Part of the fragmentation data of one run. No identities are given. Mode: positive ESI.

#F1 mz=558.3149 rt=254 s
86.066;4
104.078;33
109.075;5
117.065;4
124.974;4
130.025;5
142.062;6
146.957;25
184.053;67
185.080;11
186.084;7
212.110;10
246.156;7
335.248;5
373.230;7
375.243;18
376.245;7
455.212;17
456.214;6
497.223;10
499.240;100
500.243;27
501.251;17
516.326;9
541.359;6
555.380;10
556.359;10
558.317;17

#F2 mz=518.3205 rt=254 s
86.029;27
86.065;4
104.078;8
109.073;4
121.074;3
124.973;5
127.006;4
147.094;3
161.113;3
184.053;100
185.057;6
185.076;6
186.084;5
335.249;5
414.246;3
415.237;3
455.212;8
457.229;4
473.327;6
474.321;4
497.291;3
500.312;4
501.320;4
501.363;4
515.298;8
515.338;5
516.333;10
518.325;14

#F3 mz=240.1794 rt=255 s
79.021;5
80.017;3
81.038;17
83.017;2
91.023;18
93.027;19
94.033;3
96.051;3
100.082;23
101.087;2
107.054;2
108.052;100
109.036;5
109.057;7
110.068;2
123.053;4
134.071;2
138.067;5
140.082;7
164.122;5
166.101;6
166.137;14
178.136;3
180.154;5
190.138;8
208.151;28
209.154;3
240.179;42

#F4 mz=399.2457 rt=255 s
81.038;18
95.056;15
105.041;14
107.057;17
119.058;17
121.074;15
124.972;13
125.070;20
133.077;19
145.076;21
163.089;19
171.094;18
173.075;18
184.052;100
185.078;24
185.112;13
209.114;14
211.130;13
237.145;17
239.162;14
247.130;13
255.160;14
265.144;15
275.188;12
277.179;13
295.194;19
397.270;14
399.246;15

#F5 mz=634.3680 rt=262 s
104.078;1
127.006;3
184.053;8
199.093;1
227.123;2
269.162;1
277.202;1
281.141;1
335.210;1
391.256;1
405.272;2
501.254;2
516.276;1
518.321;2
531.303;75
532.306;30
533.307;7
534.308;1
547.299;3
548.302;1
575.295;2
590.378;100
591.381;44
592.380;11
593.385;2
634.367;4

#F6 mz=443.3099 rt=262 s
81.038;36
95.055;50
107.056;46
109.073;51
121.074;41
123.090;60
133.075;40
135.091;35
145.077;43
159.094;33
163.126;55
173.074;57
184.053;100
197.114;39
199.128;33
213.109;36
215.125;36
225.110;45
227.126;40
243.123;40
261.135;35
281.141;37
405.272;40
423.284;63
425.300;36
427.287;59
441.291;78
443.313;39

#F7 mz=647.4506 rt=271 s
184.053;4
277.202;1
333.193;10
334.198;2
335.209;100
336.212;20
337.221;6
531.301;2
590.378;3
608.387;2

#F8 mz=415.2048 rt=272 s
91.023;4
104.033;1
105.041;1
107.057;10
117.043;2
119.058;100
120.062;10
129.029;1
133.039;3
135.055;15
136.058;2
184.053;3
370.265;2
398.262;3

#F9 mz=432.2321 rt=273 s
68.999;1
83.017;2
84.997;2
91.024;4
105.041;2
107.057;24
108.060;2
111.016;4
117.042;1
119.058;100
120.062;12
129.029;7
133.039;3
135.055;70
136.059;8
145.077;1
147.041;4
184.053;2
281.125;3

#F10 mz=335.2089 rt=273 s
83.054;8
93.040;12
95.053;12
96.059;8
105.040;14
107.057;24
108.058;14
109.072;12
119.058;9
121.074;17
127.007;15
131.060;12
133.074;15
135.056;12
145.076;15
148.097;10
161.110;8
171.096;15
173.109;10
177.108;8
185.080;12
207.096;9
272.188;10
280.222;22
317.282;8
333.193;15
333.254;8
335.209;100

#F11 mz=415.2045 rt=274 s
91.024;4
93.038;1
103.025;1
104.033;1
105.041;1
107.057;11
108.062;1
111.016;1
117.042;2
119.058;100
120.062;11
124.974;1
133.040;3
135.054;14
136.059;1
145.077;1
159.094;1
184.053;11
290.199;3
308.208;1
330.235;1
342.232;1
370.265;3
398.262;4
399.266;1
412.278;2
413.306;1

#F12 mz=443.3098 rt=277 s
81.038;41
95.055;49
107.057;47
121.074;45
123.089;49
132.076;47
145.078;75
147.093;43
157.078;46
163.127;46
165.141;41
173.074;92
184.053;100
185.075;42
187.092;44
191.087;40
197.112;42
213.110;40
215.125;39
225.112;57
243.123;54
261.134;81
265.144;46
315.220;53
397.303;39
423.284;85
425.299;45
441.297;88

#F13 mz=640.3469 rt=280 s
95.055;4
109.073;5
133.075;3
135.091;4
139.086;8
149.109;9
155.083;22
161.110;3
173.096;15
184.053;3
186.086;5
188.072;7
193.102;4
195.118;26
211.114;12
213.130;9
220.019;11
230.079;9
259.191;4
268.045;3
277.203;34
278.207;5
295.214;33
296.218;5
330.254;13
333.193;12
337.263;100
338.267;23

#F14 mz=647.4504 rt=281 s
184.053;7
277.203;1
333.193;79
334.197;17
335.209;100
336.213;18
337.223;9
338.227;2
481.275;1
631.433;3
632.437;1

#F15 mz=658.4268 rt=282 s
127.006;12
184.054;11
185.078;31
186.086;52
187.088;5
222.079;11
229.071;4
230.079;100
231.081;13
333.193;12
335.208;10
337.264;5
349.226;10
365.219;6
457.228;4
519.339;4
522.384;4
560.403;5
578.414;35
579.418;14
580.415;4
611.407;13
612.413;12
614.436;17
615.439;8
622.404;8
656.405;6
658.429;6

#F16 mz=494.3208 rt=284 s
86.065;5
104.078;24
105.081;1
124.973;7
165.141;1
166.041;2
184.053;100
185.056;6
186.058;1
197.146;3
258.095;2
311.247;4
476.310;4
477.312;1
494.321;13

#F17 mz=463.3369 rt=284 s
69.036;58
83.054;55
95.055;57
105.041;90
107.057;75
109.073;48
121.074;57
131.060;80
133.076;71
135.091;56
145.077;58
147.093;51
157.078;51
159.093;52
173.075;53
177.070;56
184.053;50
187.092;48
191.087;74
199.094;50
267.159;100
283.157;47
285.172;80
301.168;49
399.319;86
409.303;76
427.314;63
445.326;72

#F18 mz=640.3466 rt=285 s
122.033;9
140.046;12
152.047;7
170.060;6
184.053;2
188.072;29
189.075;3
204.068;2
206.084;7
220.020;9
276.051;3
294.062;9
333.194;3
337.264;100
338.268;23
339.270;2
538.291;17
539.294;6
556.302;38
557.306;12
558.309;2
568.302;3
575.386;4
586.314;5
593.396;3
594.407;4
596.422;2
604.324;2

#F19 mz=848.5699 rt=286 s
124.973;1
184.053;100
185.057;6
337.264;17
338.267;4
478.288;2
495.305;1
672.426;2
712.459;3
794.536;2
812.549;4
813.551;2
830.560;15
831.564;7
832.567;2
848.570;1

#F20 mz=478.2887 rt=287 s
81.038;13
83.055;5
93.039;6
95.055;10
97.072;4
104.078;11
105.040;5
107.058;5
109.073;8
121.075;4
123.090;6
124.972;4
133.076;4
135.091;4
144.076;4
147.093;4
161.109;6
163.125;4
165.140;6
184.053;53
231.122;5
263.223;4
305.234;5
306.267;6
337.264;100
338.267;20
425.298;4
476.335;4

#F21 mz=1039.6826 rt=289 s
104.078;1
184.053;100
185.057;6
198.069;1
337.264;4
338.267;1
478.289;5
483.244;1
502.324;2
520.337;45
521.341;13
522.343;2
542.321;3
543.321;1
1039.682;6

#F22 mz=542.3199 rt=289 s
86.065;10
95.056;12
109.072;12
144.041;9
146.957;77
184.053;100
257.174;10
258.095;11
267.159;11
337.264;42
338.265;11
354.233;11
363.295;17
381.307;45
382.308;13
409.303;40
410.307;14
424.315;35
425.315;16
427.316;12
483.243;41
484.250;11
521.339;11
523.347;15
525.366;12
539.346;97
540.354;59
542.327;19

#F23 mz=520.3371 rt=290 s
86.065;3
104.078;17
124.973;4
184.053;100
185.056;6
258.095;2
337.263;3
502.326;5
503.331;2
520.338;23

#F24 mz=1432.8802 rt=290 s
184.053;2
216.046;1
337.264;22
338.268;5
417.234;2
460.278;13
461.283;4
478.289;100
479.293;25
480.295;4
500.271;2
520.338;14
521.341;4
542.322;2
955.588;1

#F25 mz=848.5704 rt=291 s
86.065;1
104.078;5
184.053;100
185.056;6
337.263;1
483.245;10
484.247;2
520.338;2
542.321;17
543.324;3
672.425;1
810.532;1
812.551;1
828.545;3
829.547;2
830.559;5
831.559;3
832.570;1
846.554;6
848.565;1

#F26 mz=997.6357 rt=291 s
104.078;10
184.053;20
185.056;1
502.327;5
503.329;1
520.338;100
521.341;28
522.344;5
542.321;2

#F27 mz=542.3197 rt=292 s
86.065;5
104.078;37
105.081;3
146.958;19
184.053;6
337.195;2
337.265;13
338.268;3
359.250;1
439.218;3
473.195;2
483.245;100
484.248;26
485.251;4
502.326;2
503.330;1
542.320;15

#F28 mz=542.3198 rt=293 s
86.065;4
95.055;1
104.078;35
105.081;2
109.073;1
146.958;20
176.971;1
184.053;7
337.196;1
337.264;13
338.267;4
359.248;2
426.331;2
439.219;3
473.193;1
483.245;100
484.248;28
485.250;4
502.326;2
542.321;14

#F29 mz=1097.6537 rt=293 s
104.078;9
144.041;2
184.053;20
313.264;1
337.263;2
502.327;5
503.331;1
520.338;100
521.341;28
522.343;6
542.321;4
543.325;1

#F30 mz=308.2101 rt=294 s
79.022;4
80.017;2
81.039;2
91.023;1
93.039;3
95.055;2
97.072;2
99.050;2
105.041;2
107.057;5
109.073;2
122.032;3
125.070;3
135.056;2
138.103;5
150.104;1
164.085;100
165.087;11
174.106;2
176.122;2
178.101;4
192.118;48
193.121;5
206.136;2
244.191;2
262.202;7
290.198;11
291.200;1

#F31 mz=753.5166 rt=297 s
184.053;18
185.057;1
227.111;1
229.128;2
230.126;1
277.202;2
278.204;1
313.260;1
337.264;3
351.247;1
353.223;2
367.236;3
381.255;2
383.234;1
384.247;1
391.239;2
392.242;1
409.247;2
423.269;3
424.271;3
425.276;2
441.290;1
457.290;1
465.296;1
547.389;1
750.473;2
751.501;18
753.516;100

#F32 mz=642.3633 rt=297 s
122.033;9
127.007;3
134.035;2
140.046;9
152.047;14
170.059;6
184.053;3
185.077;2
186.085;14
188.072;34
189.075;4
206.083;7
220.019;8
230.079;27
231.082;2
276.049;2
294.061;7
333.194;3
339.280;100
340.283;23
341.286;3
540.308;14
541.310;4
558.318;30
559.321;10
588.330;4
598.438;3
606.340;6

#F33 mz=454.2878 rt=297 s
83.054;1
85.070;2
95.056;2
98.955;1
109.072;2
123.090;1
154.988;5
173.000;2
184.052;3
216.045;1
239.221;3
257.235;1
282.266;14
283.269;3
313.262;100
314.266;21
315.269;3
393.232;1
419.296;1
451.328;3
452.329;2

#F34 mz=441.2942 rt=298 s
81.037;96
107.057;62
109.073;52
119.058;46
121.075;41
123.091;42
135.091;45
145.077;42
147.093;45
159.094;44
161.073;40
161.110;70
173.075;100
184.053;44
185.077;40
187.092;40
189.072;45
191.087;69
213.110;41
217.177;44
225.110;46
227.124;44
281.140;52
295.194;50
407.287;69
423.284;41
425.299;50
441.296;88

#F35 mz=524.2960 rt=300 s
86.065;4
88.008;7
95.055;5
97.071;3
98.954;9
104.078;10
106.021;4
109.073;5
121.075;3
124.974;5
135.091;3
154.987;17
173.000;9
184.053;95
185.057;16
186.058;3
186.083;3
247.226;3
265.238;8
337.263;4
339.279;100
340.283;24
341.287;3
352.275;12
465.292;3
481.288;4
521.341;13
522.341;5

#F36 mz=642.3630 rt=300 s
122.033;7
140.046;10
152.047;5
170.059;6
184.053;14
186.086;7
188.071;24
204.067;4
206.083;7
220.019;8
227.121;15
230.079;10
277.203;4
294.061;7
307.093;30
333.196;3
337.264;4
339.280;100
340.283;19
341.291;3
349.224;9
351.242;3
540.308;15
541.308;5
558.317;31
559.322;11
588.329;5
640.407;4

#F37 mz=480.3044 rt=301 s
69.035;2
81.037;3
83.054;5
93.040;3
95.055;6
97.072;4
107.057;3
109.073;5
111.089;2
121.074;6
123.090;3
135.091;7
149.109;4
163.125;2
173.073;2
184.053;5
191.087;2
247.225;2
265.238;3
308.284;6
317.236;3
337.263;2
339.279;100
340.283;23
341.286;3
354.270;6
407.289;2
425.300;3

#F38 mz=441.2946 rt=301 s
95.055;45
107.057;64
143.062;43
145.077;74
157.078;57
161.073;47
161.110;62
171.096;49
173.075;87
175.092;50
184.053;56
189.071;49
195.098;46
197.112;43
199.092;48
201.109;44
213.109;54
227.125;59
243.121;42
281.140;69
283.156;47
299.152;67
405.272;52
407.288;76
422.296;45
423.283;64
425.299;100
441.295;59

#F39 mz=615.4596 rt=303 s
301.202;14
302.205;3
319.214;100
320.217;21
321.220;2

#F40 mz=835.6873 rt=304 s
95.056;3
137.107;3
184.053;100
185.056;12
186.056;3
277.202;6
279.218;14
339.280;10
349.226;5
389.334;3
393.258;4
480.302;6
483.243;5
485.256;5
510.316;24
511.315;8
540.327;3
541.278;4
541.316;6
542.318;8
544.336;7
557.450;3
611.467;3
778.538;5
796.547;7
832.523;4
833.541;5
835.687;13

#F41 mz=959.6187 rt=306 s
104.078;10
184.053;38
185.057;2
339.280;10
340.282;3
425.301;1
459.246;1
462.293;2
480.303;9
481.296;5
482.294;1
483.304;12
484.311;3
485.264;2
497.291;1
499.335;14
500.286;1
500.339;5
501.342;1
502.289;3
504.341;6
505.345;2
510.316;1
522.353;100
523.356;32
524.359;6
544.336;6
545.339;1

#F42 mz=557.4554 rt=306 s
95.055;6
104.078;10
119.058;7
121.074;6
125.069;5
133.075;5
145.077;5
147.090;5
157.077;4
161.110;10
175.127;8
184.053;16
189.143;5
197.115;4
211.128;5
227.111;9
279.217;6
317.237;5
331.253;5
401.335;4
415.351;4
501.235;10
521.431;16
539.444;11
540.449;4
554.371;5
555.357;5
557.455;100

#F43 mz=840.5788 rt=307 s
86.065;2
104.078;24
105.082;1
146.958;2
184.053;8
339.279;1
485.261;55
486.265;13
487.267;2
544.336;100
545.339;28
546.342;5

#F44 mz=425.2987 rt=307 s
84.997;83
107.056;39
109.072;42
123.090;36
133.075;31
145.077;43
147.092;31
157.079;36
159.094;49
161.110;40
171.095;42
173.074;52
183.097;50
184.053;47
187.091;31
189.071;40
197.113;42
199.092;28
199.129;33
201.108;36
227.124;44
265.145;38
283.157;49
391.292;38
394.304;41
407.289;83
409.301;39
425.297;100

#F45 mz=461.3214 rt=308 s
69.036;49
81.037;37
83.054;45
95.056;34
107.057;35
109.073;33
125.106;48
161.074;48
173.075;32
175.090;39
179.086;100
191.087;57
203.089;57
215.125;60
227.125;35
283.158;36
303.220;34
315.221;56
317.237;66
379.289;34
383.287;42
397.301;38
407.288;62
423.284;42
425.299;94
426.304;39
441.294;59
443.309;39

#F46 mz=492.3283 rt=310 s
69.036;15
83.054;23
125.070;20
125.106;63
133.075;14
145.075;14
158.094;20
161.073;80
179.086;100
180.089;16
184.053;24
187.056;23
189.071;71
197.113;14
201.108;21
207.083;61
215.089;25
215.125;72
229.105;24
233.136;32
243.122;51
261.135;22
285.209;29
303.220;75
304.222;18
313.205;67
314.207;17
331.215;33

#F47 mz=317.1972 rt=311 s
79.022;6
81.038;7
83.054;7
93.041;8
95.055;14
105.041;16
107.058;9
109.074;13
119.057;13
121.076;6
123.091;6
131.058;12
133.074;14
135.092;10
136.094;6
143.058;6
147.093;11
149.072;10
149.109;6
151.052;6
151.088;6
157.077;7
161.109;7
175.093;6
195.102;7
209.102;7
315.224;7
317.196;100

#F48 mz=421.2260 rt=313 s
81.038;4
95.056;4
107.056;6
109.073;6
120.940;3
123.089;4
131.060;3
133.075;4
146.958;55
147.094;4
157.078;4
159.095;4
161.073;4
169.080;3
171.095;7
173.075;3
173.112;3
184.053;7
203.025;9
221.037;30
278.199;3
283.158;4
321.133;70
322.135;13
337.196;6
406.302;6
407.289;4
421.226;100

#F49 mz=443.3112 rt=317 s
81.037;100
83.054;39
93.039;38
105.041;46
107.057;48
119.058;48
121.074;61
133.075;43
135.092;50
145.077;70
147.093;45
157.077;46
161.074;48
161.110;36
163.126;54
173.074;53
175.091;36
183.096;40
187.090;39
191.087;42
227.125;42
283.155;39
407.288;52
412.314;53
423.283;48
424.314;67
425.302;60
441.297;57

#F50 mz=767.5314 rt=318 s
184.053;14
229.126;2
265.144;2
277.202;2
279.218;3
319.211;4
339.279;3
351.242;5
367.239;4
383.235;2
384.237;2
407.289;17
408.292;4
423.268;4
424.272;2
425.299;71
426.303;16
427.304;2
442.328;2
447.281;7
467.314;2
468.310;2
469.325;2
764.475;2
764.648;3
765.479;5
765.653;2
767.532;100

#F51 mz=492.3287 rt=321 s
107.056;6
161.073;26
177.070;7
179.086;23
184.054;11
189.107;10
203.087;12
205.104;7
233.101;8
241.142;6
251.128;9
261.098;8
269.140;26
270.143;6
271.154;7
287.151;23
288.156;6
297.135;19
315.147;67
316.151;13
333.159;100
334.163;21
361.194;6
387.209;13
388.213;5
439.283;9
457.291;9
479.273;12

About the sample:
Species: Amanita protecta
Instrument: impact HD
Study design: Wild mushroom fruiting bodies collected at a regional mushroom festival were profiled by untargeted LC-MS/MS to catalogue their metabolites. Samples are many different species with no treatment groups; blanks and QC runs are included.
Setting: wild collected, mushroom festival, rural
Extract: methanol
Material: mushroom fruiting body tissue
Data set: Mount Pisgah Mushrooms 2019 Samples
Tags: Mushrooms, Mount Pisgah
Accession: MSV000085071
